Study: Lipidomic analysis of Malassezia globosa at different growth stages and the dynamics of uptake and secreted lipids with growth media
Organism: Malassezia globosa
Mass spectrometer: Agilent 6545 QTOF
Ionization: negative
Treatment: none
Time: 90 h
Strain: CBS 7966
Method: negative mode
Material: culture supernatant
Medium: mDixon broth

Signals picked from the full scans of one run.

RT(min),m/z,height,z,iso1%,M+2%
0.89,242.140,1.1e3,-,-,-
0.89,915.573,1.1e3,1,83,-
0.89,157.871,1.0e3,-,-,-
0.89,561.300,9.9e2,-,-,-
0.90,560.286,2.0e3,-,-,-
0.90,353.201,1.6e3,-,-,-
0.90,327.218,1.5e3,-,-,-
0.90,925.616,1.5e3,-,-,-
0.90,923.600,1.4e3,-,-,-
0.90,324.182,1.2e3,-,-,-
0.90,967.592,1.0e3,-,-,-
0.90,770.304,1.0e3,-,-,-
0.91,337.206,1.6e3,-,-,-
0.91,868.560,1.6e3,1,40,-
0.91,381.232,1.5e3,-,-,-
0.91,287.188,1.5e3,-,-,-
0.91,876.562,1.5e3,1,82,-
0.91,297.154,1.3e3,-,-,-
0.91,898.588,1.3e3,-,-,-
0.91,880.576,1.2e3,1,70,-
0.91,408.921,1.2e3,-,-,-
0.91,858.586,1.0e3,-,-,-
0.91,852.562,9.5e2,-,-,-
0.91,228.161,9.2e2,-,-,-
0.91,719.458,2.3e3,1,60,-
0.91,747.490,2.2e3,1,55,-
0.91,204.017,2.2e3,-,-,-
0.91,300.183,1.8e3,-,-,-
0.91,534.308,1.7e3,-,-,-
0.91,495.297,1.5e3,-,-,-
0.91,475.269,1.5e3,1,44,-
0.91,829.547,1.3e3,-,-,-
0.91,928.578,1.2e3,1,67,-
0.91,830.552,1.1e3,-,-,-
0.91,209.119,1.1e3,-,-,-
0.91,422.937,9.5e2,-,-,-
0.92,139.007,2.5e3,-,-,-
0.92,421.228,2.2e3,-,-,-
0.92,373.260,1.3e3,-,-,-
0.92,343.213,1.3e3,-,-,-
